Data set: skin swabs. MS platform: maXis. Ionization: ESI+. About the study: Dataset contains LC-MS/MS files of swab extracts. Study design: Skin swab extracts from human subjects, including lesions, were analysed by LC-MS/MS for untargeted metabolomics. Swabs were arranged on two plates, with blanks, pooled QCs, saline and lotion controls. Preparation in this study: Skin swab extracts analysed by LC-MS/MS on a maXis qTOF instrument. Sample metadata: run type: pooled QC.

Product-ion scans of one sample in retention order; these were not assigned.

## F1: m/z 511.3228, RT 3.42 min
511.3253	188
505.8087	196
505.2885	192
504.8197	81
503.8279	103
503.3156	320
502.8096	260
481.3075	114
472.2928	96
305.1611	88
265.0848	90
254.1559	81
243.1506	88
232.1276	149
221.1430	112
188.1006	101
177.1122	401
174.0727	88
133.0869	999
102.0672	160
90.0664	124
89.0593	297

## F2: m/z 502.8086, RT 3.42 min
501.2679	186
494.7938	54
494.2989	120
415.2489	56
331.2105	61
282.1877	55
276.1519	60
265.1766	76
243.1479	97
239.1439	57
221.1415	184
187.1046	54
179.1276	55
177.1122	376
175.0939	77
166.0917	87
159.0983	77
133.0861	999
131.0696	146
117.0897	103
89.0604	227
87.0523	61

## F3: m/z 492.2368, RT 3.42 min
487.0164	133
475.2361	106
472.2890	134
459.2264	121
395.2281	118
327.1971	129
296.1062	138
283.9890	108
281.1006	190
265.1666	151
243.1520	209
237.0780	327
228.1197	148
221.1378	579
209.1362	136
194.0523	146
193.1150	162
178.1140	334
177.1135	988
133.0863	999
117.0898	110
89.0582	667

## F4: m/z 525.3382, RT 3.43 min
516.8387	440
470.1235	207
465.9281	253
465.0560	216
419.2269	224
411.9579	224
398.2552	240
374.0977	253
364.1795	265
359.0172	278
353.0900	336
337.0648	236
333.1031	261
309.1933	626
298.0724	299
284.8812	286
203.1263	323
177.1098	999
177.0898	332
133.0874	253
131.0742	369
89.0593	390

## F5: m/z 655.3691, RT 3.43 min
653.3819	471
645.3735	427
644.3681	421
622.3531	522
622.0309	396
604.8460	421
598.3147	484
597.3529	402
557.8986	509
529.3419	427
516.4486	471
451.2185	509
423.8789	409
417.7196	465
391.9313	572
271.0182	421
258.1174	760
230.1591	635
222.1434	704
177.1142	528
133.0836	999
124.0373	440

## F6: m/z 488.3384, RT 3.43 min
488.3440	999
486.2360	357
472.3173	230
471.3170	430
381.8291	218
331.2252	335
298.1584	243
281.9898	252
279.0866	230
237.0765	234
234.0618	218
209.0298	212
191.1253	218
178.0527	230
177.1130	264
164.1088	283
160.0624	286
156.0951	215
133.0865	357
103.0404	409
101.0599	270
89.0611	446

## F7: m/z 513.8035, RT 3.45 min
512.1741	431
505.7953	412
452.1117	237
443.2840	260
383.1397	256
341.2322	240
333.0611	574
328.2033	396
317.6996	425
296.2007	263
293.1944	204
265.1822	435
245.1462	214
243.1574	412
222.1337	227
221.1396	386
210.1133	240
199.1271	298
177.1149	999
134.0872	272
133.0832	772
89.0575	600

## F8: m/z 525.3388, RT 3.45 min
523.2745	266
520.7650	134
517.3212	131
502.8212	151
480.2411	136
449.1356	125
333.0604	249
321.9225	134
295.1770	159
277.1590	176
231.1339	153
230.1433	153
221.1392	187
214.0156	129
188.1025	183
178.1168	131
177.1198	382
159.1106	144
153.1358	137
133.0872	999
117.0904	129
89.0592	300

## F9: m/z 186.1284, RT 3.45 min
186.1275	804
181.1280	166
179.1145	114
169.9787	122
164.1127	235
164.0083	118
163.2131	44
163.1160	999
162.0135	122
151.0987	143
145.1075	458
139.1142	137
97.9904	135

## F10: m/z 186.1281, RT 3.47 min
181.9724	458
168.1022	299
163.1164	999
161.9549	194
146.1070	264
145.1046	405
127.0931	528

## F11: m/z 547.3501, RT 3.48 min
547.3508	500
544.7453	709
542.2819	648
452.8731	398
441.2651	446
374.1542	635
371.0921	452
358.2086	459
349.0202	385
345.2281	628
340.0168	378
295.1265	466
262.1244	776
249.1508	412
221.9729	472
219.1371	580
177.1227	560
161.0816	398
159.0937	446
151.0004	607
133.0830	999
89.0600	560

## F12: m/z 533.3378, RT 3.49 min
525.3175	184
524.8303	434
519.2546	353
519.2172	270
515.3432	385
504.0523	253
435.2277	184
386.2336	216
371.0434	172
300.9637	187
296.1853	182
277.0951	339
265.1684	201
265.1368	182
239.1479	221
193.0501	204
191.0897	285
177.1148	326
147.0497	182
133.0872	999
90.0648	209
89.0545	187

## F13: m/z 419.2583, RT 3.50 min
419.2605	999
399.3782	57
378.8013	77
374.0405	105
365.1899	140
361.0736	118
360.8301	210
347.8132	61
347.4186	31
347.1862	166
339.1778	109
304.1918	135
301.0048	201
276.1604	44
259.0623	225
89.0549	192

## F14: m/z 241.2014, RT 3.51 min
204.1448	749
200.2009	634
177.1262	759
177.0893	836
168.0921	759
164.1496	999
140.1372	375
132.9338	932
124.1194	989
123.1086	644

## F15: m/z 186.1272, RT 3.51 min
184.1173	64
181.9484	76
181.1225	100
169.1226	119
168.1132	112
167.1115	180
165.1165	149
164.1185	389
163.1177	999
161.9665	126
146.0999	85
145.1046	304
127.0940	161
109.0986	111
101.0387	126
99.0635	164
97.0482	190
79.0248	220

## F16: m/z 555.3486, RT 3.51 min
555.3459	594
553.2900	392
549.2939	338
547.8357	218
547.3430	223
546.8385	999
512.0059	240
445.0309	193
397.2481	321
375.1929	201
327.2051	212
322.1396	212
296.2005	310
283.1804	289
265.1559	242
252.1768	351
249.1691	212
188.1023	417
177.1101	724
152.1447	245
133.0846	966
115.0497	321

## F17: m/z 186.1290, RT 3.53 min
186.1324	561
182.1237	78
181.9544	79
181.1277	95
180.0193	83
168.1187	103
164.1518	76
164.1164	130
163.1166	999
145.1021	238
143.9994	107
140.1161	80
139.1099	169
127.0958	235
121.1035	115
109.1008	62
102.0511	30
95.0886	86
79.0191	81
75.0291	105

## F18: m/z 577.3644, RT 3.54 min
571.3283	525
570.3444	166
569.3506	483
568.8546	382
563.2978	594
563.2750	466
416.1200	176
377.9767	187
295.6907	220
283.1676	214
266.1633	176
265.1588	197
254.1480	216
239.1511	357
237.0870	292
193.0524	279
177.1079	210
149.0218	237
133.1180	166
133.0872	999
133.0674	162
89.0593	388

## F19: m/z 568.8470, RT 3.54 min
567.2989	261
560.8422	353
508.0852	183
501.9852	244
467.9200	166
402.2273	198
397.2305	202
393.1877	332
375.2106	158
364.1980	225
318.7094	151
310.1900	210
291.1904	196
276.9823	175
273.7001	276
243.1508	162
221.1385	507
199.1285	486
178.1136	183
177.1120	999
133.0871	927
89.0583	402

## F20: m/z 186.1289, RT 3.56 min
186.1292	668
181.1259	120
168.1004	58
164.1119	127
163.1490	61
163.1137	999
151.1101	52
145.1077	201
135.0576	33
128.9513	61
127.1001	112
116.0521	47
114.0877	56

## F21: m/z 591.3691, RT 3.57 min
589.8137	109
589.3175	281
546.8358	128
546.1378	150
527.2933	140
526.3312	176
415.2582	127
399.2447	134
391.2076	149
320.1848	114
265.1669	195
263.1486	120
243.1570	139
240.1763	107
239.1481	142
223.1663	107
221.1363	222
188.1043	194
177.1120	999
133.0872	999
118.0913	113
89.0595	396

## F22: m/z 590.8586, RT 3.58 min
590.8626	486
583.2701	271
582.3553	361
582.1207	358
573.3022	296
560.2726	333
447.1425	311
433.0152	283
362.2304	358
354.1950	405
353.2154	314
349.1878	274
265.1592	688
263.1487	274
235.1680	280
221.1353	579
177.1119	398
155.0902	330
133.0863	821
117.0947	283
89.0576	999
87.0443	327

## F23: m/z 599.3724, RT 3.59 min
599.3773	999
596.3292	261
595.3171	247
593.8485	301
593.3486	276
581.5837	358
557.3907	365
492.7972	269
488.1936	272
470.1468	444
450.2875	247
447.1760	265
389.0552	247
353.2142	279
346.7122	276
339.7181	283
274.1789	272
237.1298	276
177.1134	573
131.0684	297
124.9921	311
89.0586	899

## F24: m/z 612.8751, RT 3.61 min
611.3281	189
569.3009	150
531.2072	203
485.0840	184
472.2960	191
452.1910	155
409.2117	140
399.0577	145
397.2568	131
353.2262	133
307.1717	155
305.1122	208
283.1779	167
252.8843	133
243.0975	135
228.1317	194
211.9700	116
177.1173	343
134.0850	201
133.0866	999
113.0574	235
89.0592	334

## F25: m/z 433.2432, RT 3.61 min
431.3220	178
431.2237	133
413.1869	187
402.2233	275
399.1264	192
394.1442	113
345.1066	76
339.1847	59
333.1120	125
291.8041	311
262.0908	246
229.1251	141
228.1237	999
192.8399	147
190.1301	207
133.0818	190
132.0970	226
86.1136	232

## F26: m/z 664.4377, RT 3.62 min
662.3740	127
648.4051	167
647.4228	176
622.0326	999
604.0715	112
542.8863	219
477.9938	195
463.2757	127
461.1488	182
460.2032	122
453.2849	154
393.9761	186
371.1042	120
369.1453	124
351.9568	137
339.1198	163
310.9892	199
293.1950	122
232.9949	118
230.1500	112
219.1186	189
103.0755	129

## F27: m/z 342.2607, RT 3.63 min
342.2641	999
340.0700	68
329.1773	88
324.0838	156
309.1645	136
255.0550	94
203.1244	132
191.1072	135
188.1246	110
179.1903	146
140.1487	145
140.0624	101

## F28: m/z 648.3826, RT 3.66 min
633.3691	403
611.9498	387
600.4023	382
495.3041	413
441.0672	520
336.0066	398
327.2139	362
309.1876	423
285.1725	382
230.0489	530
229.1681	484
228.1216	387
219.1237	556
186.1185	443
183.1468	392
177.1172	999
162.0939	382
134.0932	433
133.0841	662
131.0685	469
103.0360	423
89.0618	622

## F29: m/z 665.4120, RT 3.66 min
665.4203	795
658.3919	149
656.9269	290
651.3234	167
647.4077	134
622.0362	999
482.2690	175
482.1835	167
379.9933	136
273.9075	140
237.0835	169
221.1469	287
204.9708	158
199.1112	176
193.0504	211
177.1098	358
159.1040	187
147.0997	140
133.0842	545
132.9849	136
89.0515	182
87.0428	178

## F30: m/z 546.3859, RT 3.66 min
546.3805	999
530.3512	78
530.0803	83
529.3548	339
523.2707	114
498.2968	66
454.9077	116
451.1947	105
419.1566	76
414.0616	95
409.9864	82
407.8700	68
400.2313	92
396.2553	72
308.7612	89
249.1741	95
228.1152	69
225.1111	125
189.1096	92
147.1041	108
129.0993	148
103.0733	101
